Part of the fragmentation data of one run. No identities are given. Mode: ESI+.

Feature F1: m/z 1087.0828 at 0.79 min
Very strong (above 50% of base peak): 922.0071. Strong (20-50%): 923.0128. Medium (5-20%): 71.1000,81.9172,162.0389,166.0869,423.2579,511.2155,602.1018,771.6552,854.0656,943.9798. Weak (below 5%): 922.1254.

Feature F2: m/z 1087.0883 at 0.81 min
Very strong (above 50% of base peak): 922.0096. Strong (20-50%): 166.0880,923.0078. Medium (5-20%): 432.2577,599.2222,806.5997,919.0034,922.7089,923.1619,924.0179. Weak (below 5%): 365.1134.

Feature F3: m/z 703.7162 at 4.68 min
Very strong (above 50% of base peak): 200.1385,245.1126. Medium (5-20%): 86.0979,183.1493,201.1448,228.1341,229.1548,246.1186,342.1893,409.2444,417.7468,426.2209,433.2435,455.2583,472.2911,583.3271,584.3231,638.3589.

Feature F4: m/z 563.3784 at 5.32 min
Very strong (above 50% of base peak): 563.3802. Strong (20-50%): 117.0952. Medium (5-20%): 81.0721,110.0748,120.0847,129.1101,148.0401,151.0008,152.0605,214.9924,221.1039,230.1301,267.0553,398.0789,466.2343,489.8775,517.1254,520.4761.

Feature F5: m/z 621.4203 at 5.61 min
Very strong (above 50% of base peak): 621.4183. Medium (5-20%): 127.0157,145.0800,168.9384,195.1477,224.0281,229.1557,236.9654,261.1145,330.1031,340.7265,345.0038,374.0637,374.1136,378.1928,427.2472,471.6800,593.9985.

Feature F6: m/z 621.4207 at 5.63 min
Very strong (above 50% of base peak): 621.4229. Medium (5-20%): 129.1057,172.9881,174.0592,199.0383,202.1042,263.1328,263.1682,297.1725,321.9412,404.3908,417.6703,429.4241,470.0284,514.2277,515.4456,541.6080,600.5823.

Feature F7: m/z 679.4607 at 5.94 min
Very strong (above 50% of base peak): 679.4625. Strong (20-50%): 437.1994. Medium (5-20%): 154.0476,184.1761,199.9705,248.0570,261.9548,311.2672,312.2666,362.9289,410.1154,441.2322,450.9310,455.0393,480.0890,549.0354,604.9600,640.9886.

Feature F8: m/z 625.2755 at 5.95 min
Very strong (above 50% of base peak): 299.2568. Strong (20-50%): 300.2588. Medium (5-20%): 111.0324,126.0118,136.9252,149.0157,196.0069,232.0765,261.2400,284.1419,324.2208,330.9852,379.0944,397.2151,426.4794,469.2269,490.2607,511.1667.

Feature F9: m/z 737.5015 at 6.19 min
Very strong (above 50% of base peak): 437.1942,737.4984. Medium (5-20%): 130.1037,148.0499,173.0927,203.0209,218.1463,234.1799,314.1453,344.1682,437.2451,438.1931,526.5532,550.6156,571.0704,607.1575,611.1710,675.0241.

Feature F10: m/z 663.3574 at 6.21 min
Very strong (above 50% of base peak): 663.3564. Strong (20-50%): 437.1888,438.2000. Medium (5-20%): 116.0392,135.0892,140.0670,161.0966,176.1503,210.1147,252.1217,258.9698,354.0273,355.0154,408.0243,417.0322,418.0965,570.2009,575.0054.

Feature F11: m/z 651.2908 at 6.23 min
Very strong (above 50% of base peak): 325.2737. Strong (20-50%): 326.2757. Medium (5-20%): 109.1029,135.1177,179.1096,325.3485,327.2820,370.8943,437.1964. Weak (below 5%): 97.0745,111.0815,155.0126,178.0629,199.1025,227.7627,328.1949,469.5105,559.9885.

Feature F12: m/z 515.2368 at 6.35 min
Very strong (above 50% of base peak): 198.9750. Strong (20-50%): 423.1938,515.2332. Medium (5-20%): 124.9392,127.0225,134.9667,143.9972,147.0694,183.0367,216.9854,235.0080,252.1849,275.2619,286.0753,309.0884,359.0046,416.2979,441.1962.

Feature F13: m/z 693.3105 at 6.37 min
Very strong (above 50% of base peak): 509.2223. Strong (20-50%): 510.2186,527.2255. Medium (5-20%): 173.1266,285.0137,300.2576,327.2883,329.4100,338.1847,371.1283,429.2260,453.1894,509.5004,527.2968,528.2389,541.2421,601.2606,691.1559.

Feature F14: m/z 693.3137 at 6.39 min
Very strong (above 50% of base peak): 509.2202. Strong (20-50%): 527.2220. Medium (5-20%): 103.0938,157.0824,189.0916,198.9751,274.8926,303.0150,325.2703,352.9828,364.1910,435.1867,453.1871,472.2157,509.2918,510.2212,511.2262,515.2433.

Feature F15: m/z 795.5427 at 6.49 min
Very strong (above 50% of base peak): 795.5397. Medium (5-20%): 149.0090,199.0154,201.1271,258.1576,299.2660,340.0769,364.9686,413.2851,442.8238,493.2487,507.3033,515.2266,537.3497,573.1805,647.0413,707.2345,793.4150.

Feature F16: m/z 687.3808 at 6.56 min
Very strong (above 50% of base peak): 409.1895. Strong (20-50%): 335.1534,353.1672,410.1985. Medium (5-20%): 191.1831,301.2334,311.1118,317.1466,336.1558,354.1691,399.1826,414.1713,438.7220,445.2102,485.1199,513.2542,565.0482,595.3477.

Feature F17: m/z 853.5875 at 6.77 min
Very strong (above 50% of base peak): 853.5862. Medium (5-20%): 164.0441,169.0156,175.0305,198.9789,233.1796,273.9370,406.0224,423.1841,483.1942,498.2534,500.0710,653.2095,666.4196,682.2986,693.2310,808.0457,837.1913.

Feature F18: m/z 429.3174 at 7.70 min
Very strong (above 50% of base peak): 429.3199. Medium (5-20%): 84.0850,95.0869,159.0968,177.0746,185.1428,202.1065,204.0556,217.1134,232.9702,250.9075,253.0312,311.2935,324.3240,340.2858,357.2357,376.2077,425.8218.

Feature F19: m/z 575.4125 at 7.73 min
Very strong (above 50% of base peak): 575.4109. Medium (5-20%): 130.9981,151.0370,174.1293,185.0912,213.1593,251.0520,252.9423,278.1544,315.1843,322.1967,323.2038,373.9010,377.0829,385.1121,469.3414,494.2814,513.0857.

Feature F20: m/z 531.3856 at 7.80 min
Very strong (above 50% of base peak): 531.3864. Medium (5-20%): 107.0938,127.0401,168.9432,172.1285,173.0896,176.0893,184.8940,220.1350,299.1901,307.9564,311.7917,350.1771,355.2096,360.9047,462.5450,480.0486,485.2939.

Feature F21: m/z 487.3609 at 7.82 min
Very strong (above 50% of base peak): 487.3600. Medium (5-20%): 107.9678,121.0624,140.0667,179.0960,195.1390,215.9695,216.1946,242.2824,260.8313,273.9764,291.1267,296.8564,303.9506,349.0061,365.1543,407.3251,485.3595.

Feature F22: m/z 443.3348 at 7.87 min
Very strong (above 50% of base peak): 443.3354. Medium (5-20%): 155.1075,157.0721,162.0464,172.0320,179.1040,181.1183,213.0928,213.9992,284.2651,300.2639,317.2102,340.3223,345.2025,379.3063,387.1634,399.2451,441.3480.

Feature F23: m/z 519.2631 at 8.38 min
Very strong (above 50% of base peak): 519.2587. Medium (5-20%): 119.0846,123.0479,123.1140,147.0668,149.0236,153.0595,177.0932,197.1130,204.1039,307.1129,352.8496,363.1690,405.2378,419.2350,461.2763,516.3697,517.3448.

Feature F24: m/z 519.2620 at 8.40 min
Very strong (above 50% of base peak): 519.2626. Medium (5-20%): 104.9977,140.9600,145.0751,252.0520,259.1424,308.1101,331.9365,364.1715,395.2596,419.2310,429.2213,446.2188,462.2718,495.1844,516.3594,517.3826,517.4323.

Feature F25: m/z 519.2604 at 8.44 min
Very strong (above 50% of base peak): 519.2614. Medium (5-20%): 161.0988,188.9408,199.0630,200.8649,252.0481,263.1578,270.9183,297.0038,307.1105,308.1152,343.0637,363.1812,364.1770,413.2524,441.3313,477.8081,517.3463.

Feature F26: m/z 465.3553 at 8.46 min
Very strong (above 50% of base peak): 465.3543. Medium (5-20%): 144.8357,225.0437,226.0857,237.0968,279.0708,279.8817,281.1869,287.2226,298.0533,310.1584,311.2941,328.3354,332.9188,353.2681,363.1632,368.3528,437.1155.

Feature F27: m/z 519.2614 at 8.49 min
Very strong (above 50% of base peak): 519.2621. Medium (5-20%): 107.0858,135.1167,225.1661,240.2726,265.9323,288.8658,299.2112,308.1627,345.2218,346.2303,346.8264,349.1701,363.1709,364.1737,406.1951,414.3327,516.3521.

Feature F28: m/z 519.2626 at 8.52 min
Very strong (above 50% of base peak): 519.2595. Medium (5-20%): 167.1113,227.1332,251.0464,291.0797,295.2390,306.1733,311.0835,317.2001,346.2085,347.1671,363.1713,401.3060,407.2576,409.1724,421.2118,485.3515,516.3589.

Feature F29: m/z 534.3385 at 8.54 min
Very strong (above 50% of base peak): 534.3436. Strong (20-50%): 422.2143. Medium (5-20%): 123.8896,132.1043,155.0855,160.8972,179.1070,195.1143,222.1062,249.0847,269.0503,335.2189,363.1872,465.3566,473.8713,474.2738,531.3705,532.3791.

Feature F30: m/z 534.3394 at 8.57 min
Very strong (above 50% of base peak): 534.3415. Strong (20-50%): 422.2153. Medium (5-20%): 86.0967,178.8995,184.0842,203.1086,271.9799,279.2735,282.2755,282.3215,309.1405,322.2100,363.1974,366.1508,384.9571,415.2477,418.1735,467.1917.

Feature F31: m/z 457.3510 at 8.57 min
Very strong (above 50% of base peak): 457.3520. Medium (5-20%): 123.0193,139.1063,162.0567,189.1105,236.9745,243.2243,259.2001,287.2025,291.2018,333.2635,353.0478,365.3030,401.2979,413.2650,419.3492,437.0865,445.1824.

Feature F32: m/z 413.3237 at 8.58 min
Very strong (above 50% of base peak): 413.3232. Medium (5-20%): 84.0833,95.0870,105.0680,112.1156,184.8889,193.0594,201.0737,208.1512,215.0303,236.0910,267.1429,283.2577,285.2384,327.0812,351.2647,373.2259,383.2274.

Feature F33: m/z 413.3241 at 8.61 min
Very strong (above 50% of base peak): 413.3250. Strong (20-50%): 153.0611. Medium (5-20%): 61.9058,92.0279,101.0452,126.0585,128.0685,139.1181,154.0573,155.0137,172.0192,172.0550,188.1168,227.9698,283.2777,286.0784,371.1740,405.7946.

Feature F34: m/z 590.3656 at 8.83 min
Very strong (above 50% of base peak): 262.1429,590.3679. Strong (20-50%): 280.1566,530.3418,531.3503. Medium (5-20%): 107.0877,171.1455,184.8833,232.1315,234.1465,298.1689,310.3058,358.2025,418.2219,470.3245,478.2434,528.3313,588.3528.

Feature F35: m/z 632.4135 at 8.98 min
Very strong (above 50% of base peak): 301.2100,632.4140. Strong (20-50%): 302.2136,572.3973. Medium (5-20%): 122.0994,133.1001,266.3281,326.3036,335.0225,348.1403,408.1629,408.2171,460.2629,463.2216,520.2906,573.4001,576.3642,630.4056.

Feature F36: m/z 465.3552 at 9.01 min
Very strong (above 50% of base peak): 465.3539. Medium (5-20%): 120.0825,142.8949,189.1297,209.0872,239.1474,283.2625,289.1666,301.2124,319.2711,355.2364,365.2272,367.0873,386.2962,403.1719,403.3396,427.3292,435.1894.

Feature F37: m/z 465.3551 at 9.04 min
Very strong (above 50% of base peak): 465.3549. Medium (5-20%): 149.1017,250.1432,352.2139,353.2308. Weak (below 5%): 103.9676,109.1092,125.0984,146.1186,164.1156,176.0632,191.1089,192.9406,215.1002,232.1335,279.2238,307.2038,463.3199.

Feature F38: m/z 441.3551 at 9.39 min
Very strong (above 50% of base peak): 441.3554. Medium (5-20%): 95.0869,97.0724,103.9817,135.0011,138.9890,146.1064,170.1081,184.8914,226.8874,231.2863,277.2108,323.0829,330.1315,352.6853,353.6903,399.2332,439.2793.

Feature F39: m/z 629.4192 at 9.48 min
Very strong (above 50% of base peak): 87.0492,123.0765,203.1351,258.1544,266.1473,290.1374,308.1402,368.7457,370.7908. Strong (20-50%): 177.1382,197.1130,216.1655,309.1633,326.1667,349.2590,455.3522,463.2809,526.3743.

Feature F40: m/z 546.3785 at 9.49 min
Very strong (above 50% of base peak): 546.3841. Strong (20-50%): 183.0671,201.0754,433.2405,434.2556,544.3632. Medium (5-20%): 81.0667,137.0623,185.0835,216.9262,267.0876,280.1545,314.1695,373.1681,433.2755,437.2111,438.2113,515.1875.

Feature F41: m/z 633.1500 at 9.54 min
Very strong (above 50% of base peak): 572.3970,633.1541. Strong (20-50%): 358.0692,520.2838,630.4492,631.3945. Medium (5-20%): 106.8884,145.0871,202.1237,211.1100,285.0168,289.1395,293.1907,302.0548,342.7770,529.4349,570.3900,599.3818.

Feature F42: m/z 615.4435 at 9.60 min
Very strong (above 50% of base peak): 615.4430. Strong (20-50%): 87.0454. Medium (5-20%): 89.0623,112.0712,200.1246,204.1350,240.2384,314.7332,358.1530,359.0791,386.0182,404.2044,462.2115,488.5048,525.3665,541.8332,554.3990,613.4138.

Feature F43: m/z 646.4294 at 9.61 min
Very strong (above 50% of base peak): 646.4294. Medium (5-20%): 216.0980,234.1478,241.1104,262.1470,280.1524,474.2823,534.3033,586.4098. Weak (below 5%): 176.1422,235.1571,262.9872,281.1576,292.1575,362.1645,535.3062,536.2920,644.4436.

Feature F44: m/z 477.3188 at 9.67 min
Very strong (above 50% of base peak): 477.3178. Strong (20-50%): 365.1954. Medium (5-20%): 104.0079,107.0445,123.1158,153.0559,154.0547,167.8366,178.1635,233.1492,287.8088,311.2954,312.3082,321.8119,366.2052,377.2340,387.2417,440.3088.

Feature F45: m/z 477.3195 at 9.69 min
Very strong (above 50% of base peak): 477.3203. Strong (20-50%): 153.0533,365.1951. Medium (5-20%): 106.0616,107.0877,123.1163,164.1130,171.0636,184.8941,217.1546,236.1336,239.1091,243.1994,254.1425,290.1611,294.1877,439.2961,475.3720.

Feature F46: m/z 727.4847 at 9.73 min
Very strong (above 50% of base peak): 685.4391. Strong (20-50%): 686.4385. Medium (5-20%): 687.4406,727.4844. Weak (below 5%): 703.4441.

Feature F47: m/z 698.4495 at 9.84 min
Very strong (above 50% of base peak): 698.4514. Strong (20-50%): 87.0442,413.2681. Medium (5-20%): 167.0443,191.9172,200.1218,203.1281,229.1472,261.2361,287.1751,316.1949,329.2506,441.2603,457.2841,458.2879,591.3817,678.4354,696.5218.

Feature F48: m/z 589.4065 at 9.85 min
Very strong (above 50% of base peak): 199.1313. Medium (5-20%): 83.0872,107.9679,137.1390,198.9564,199.0954,200.1318,201.1383,216.1011,226.1148,286.1430,287.1448,378.2213,414.2795,461.3315,587.4277,587.5480,589.3978.

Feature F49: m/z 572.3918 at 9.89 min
Very strong (above 50% of base peak): 512.3759,572.3907. Strong (20-50%): 202.1214,230.1157,248.1271,266.1377,288.1225,379.0043,400.2516,460.2649. Medium (5-20%): 147.1149,193.1198,194.1267,196.0620,235.1172,343.1372,458.2921,463.2848.

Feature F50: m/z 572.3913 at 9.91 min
Very strong (above 50% of base peak): 572.3900. Strong (20-50%): 202.1251,248.0935,248.1313,331.2359,400.2446,460.2691,461.2955,512.3619,569.4316. Medium (5-20%): 164.9211,190.1258,193.1177,219.0950,223.0468,247.1049,317.1677,462.2824.

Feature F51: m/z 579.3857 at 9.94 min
Very strong (above 50% of base peak): 579.3868. Strong (20-50%): 577.3762. Medium (5-20%): 176.0735,188.0920,207.1425,212.1016,213.1103,228.1406,265.1966,276.9294,281.3033,315.9864,317.2315,468.2726,517.3234,536.3682,559.3623,560.7360.

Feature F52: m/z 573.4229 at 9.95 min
Very strong (above 50% of base peak): 573.4226. Strong (20-50%): 461.2964. Medium (5-20%): 87.0474,183.1522,220.0900,221.0471,242.8585,244.0964,247.1070,248.0934,248.1279,266.1333,331.2338,332.2216,460.2742,462.2938,512.3669,571.4061.

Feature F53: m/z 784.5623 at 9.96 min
Very strong (above 50% of base peak): 117.0921,175.1315,186.1216,233.1759. Strong (20-50%): 215.1435,244.1638,287.1819,302.2172,331.2358,331.7267,363.9100,429.2821,551.1049,552.3750,647.5273,652.7786,782.4966,782.8845.

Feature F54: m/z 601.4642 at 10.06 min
Very strong (above 50% of base peak): 601.4662. Medium (5-20%): 83.0874,110.1082,132.1066,133.0817,133.9845,138.9095,148.1102,157.0873,267.1267,295.1674,299.9545,318.7848,361.3212,367.2245,482.3344,487.0348,598.4385.

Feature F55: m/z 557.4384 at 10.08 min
Very strong (above 50% of base peak): 557.4382. Medium (5-20%): 184.8860,554.8767. Weak (below 5%): 95.0810,106.9663,107.9636,176.0656,184.9805,299.2589,458.2979,471.3080,537.0775,539.7252,553.8516,554.2494,554.3383,555.4669,555.8043.

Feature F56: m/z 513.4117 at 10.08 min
Very strong (above 50% of base peak): 513.4119. Medium (5-20%): 109.0654,262.8838,284.1814,292.1826,299.0939,347.1741,447.2942,486.6525. Weak (below 5%): 157.0846,285.2448,287.0405,302.8288,323.2007,409.7844,468.2101,469.3577,510.8419.

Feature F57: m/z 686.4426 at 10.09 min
Very strong (above 50% of base peak): 190.9028,200.1274,214.1360,245.1532,319.2174,331.2086,342.7729,345.7347,371.7291,414.2513,684.4377,686.4365. Strong (20-50%): 118.0909,223.1122,233.1796,427.2259,568.3738,577.4562.

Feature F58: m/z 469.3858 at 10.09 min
Very strong (above 50% of base peak): 469.3862. Medium (5-20%): 140.9569,174.1505,176.0688,242.8553,269.8690,275.2745,311.1813,312.3009,466.5325. Weak (below 5%): 137.1344,151.1105,184.8886,271.1736,284.8084,312.0867,451.6774,467.3717.

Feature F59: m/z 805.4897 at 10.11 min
Very strong (above 50% of base peak): 415.1737,471.2366,527.2982. Strong (20-50%): 416.1779,563.2286,619.2935. Medium (5-20%): 131.0354,149.0627,163.1109,175.1340,472.2437,528.2978,581.2390,582.2491,637.3091,676.3513,731.4106,732.4119.

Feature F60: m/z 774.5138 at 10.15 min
Very strong (above 50% of base peak): 774.5154. Strong (20-50%): 772.5046. Medium (5-20%): 157.1296,195.0047,241.9487,287.1924,288.1500,334.1616,335.1713,351.1783,477.3178,603.4080,636.4655,662.4491,696.4988,712.4673,714.4934,772.2192.

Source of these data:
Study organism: Homo sapiens
Acquired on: maXis
Preparation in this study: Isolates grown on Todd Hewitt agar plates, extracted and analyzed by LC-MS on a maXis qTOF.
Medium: Todd Hewitt agar
Material: clinical isolate from cystic fibrosis patient
Project: CF Strains Todd Hewitt Agar
Keywords: Cystic fibrosis, bacterial isolates
